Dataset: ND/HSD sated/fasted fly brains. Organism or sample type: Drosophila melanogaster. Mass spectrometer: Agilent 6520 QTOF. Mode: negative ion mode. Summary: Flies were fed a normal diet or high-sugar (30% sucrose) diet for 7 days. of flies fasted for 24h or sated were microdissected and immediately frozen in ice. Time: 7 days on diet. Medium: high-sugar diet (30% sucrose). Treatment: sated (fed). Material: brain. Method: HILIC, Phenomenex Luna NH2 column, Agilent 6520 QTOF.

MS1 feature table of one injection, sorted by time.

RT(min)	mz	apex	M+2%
20.97	412.825	1.7e3	-
20.97	254.960	7.3e2	-
20.97	311.904	6.4e2	-
20.99	255.234	9.9e2	-
20.99	370.020	7.9e2	-
21.00	414.872	1.6e3	-
21.00	458.831	6.4e2	-
21.00	374.855	6.4e2	-
21.02	369.021	1.8e3	-
21.04	121.131	1.2e3	-
21.04	658.948	1.1e3	-
21.04	562.959	1.1e3	-
21.04	598.985	1.1e3	-
21.05	294.890	2.0e3	-
21.05	384.998	1.6e3	-
21.05	407.004	1.1e3	-
21.05	594.779	7.8e2	-
21.05	401.993	6.8e2	-
21.07	996.018	1.1e3	-
21.07	500.838	8.2e2	-
21.09	260.922	7.5e2	-
21.09	519.851	6.3e2	-
21.12	352.856	1.7e3	-
21.17	252.926	1.3e3	-
21.17	176.933	1.1e3	-
21.17	214.914	9.4e2	-
21.17	254.905	8.1e2	-
21.17	587.309	7.0e2	-
21.19	500.843	8.5e2	-
21.24	533.815	7.9e2	-
21.25	270.882	1.5e3	-
21.25	311.905	6.4e2	-
21.27	430.835	1.1e3	-
21.27	137.028	8.0e2	-
21.27	260.919	7.8e2	-
21.27	176.046	7.1e2	-
21.27	198.953	6.9e2	-
21.27	580.813	6.6e2	-
21.29	294.886	2.1e3	-
21.29	601.323	1.7e3	-
21.29	314.889	9.2e2	-
21.32	208.935	2.1e3	-
21.32	252.923	1.4e3	-
21.32	208.069	7.5e2	-
21.34	288.910	1.5e3	-
21.34	275.016	1.5e3	-
21.34	330.903	1.2e3	-
21.34	157.124	1.2e3	-
21.34	272.879	1.2e3	-
21.34	354.852	8.7e2	-
21.34	311.900	8.0e2	-
21.35	457.831	8.9e2	-
21.35	596.797	6.8e2	-
21.35	435.086	6.6e2	-
21.37	374.856	7.2e2	-
21.37	458.827	7.1e2	-
21.39	415.876	6.9e2	-
21.39	150.940	6.6e2	-
21.40	260.915	6.5e2	-
21.42	358.879	8.0e2	-
21.42	254.957	7.7e2	-
21.44	535.809	1.3e3	-
21.44	254.911	8.3e2	-
21.44	59.015	7.8e2	-
21.45	364.888	8.6e2	-
21.45	270.931	6.7e2	-
21.47	208.936	1.9e3	-
21.47	594.775	1.0e3	-
21.47	413.824	7.7e2	-
21.47	1002.914	7.5e2	-
21.47	176.048	7.4e2	-
21.47	691.976	6.8e2	-
21.47	442.866	6.7e2	-
21.49	353.857	7.6e2	-
21.49	477.839	6.9e2	-
21.50	212.914	8.0e2	-
21.52	662.159	7.1e2	-
21.52	248.025	7.0e2	-
21.52	313.897	6.3e2	-
21.54	214.912	1.2e3	-
21.55	330.898	8.3e2	-
21.55	372.864	7.9e2	-
21.55	150.939	6.4e2	-
21.59	742.068	6.6e2	-
21.62	89.044	1.1e3	-
21.64	455.971	1.8e3	-
21.64	508.948	1.4e3	-
21.64	450.948	1.1e3	-
21.64	373.973	8.6e2	-
21.64	431.114	8.0e2	-
21.64	219.022	6.4e2	-
21.65	417.098	2.1e3	-
21.65	294.995	1.8e3	-
21.65	152.047	1.2e3	-
21.65	111.010	1.2e3	-
21.65	1002.927	7.0e2	-
21.67	179.030	1.7e3	-
21.67	199.044	1.6e3	-
21.67	90.020	1.2e3	-
21.67	374.970	6.8e2	-
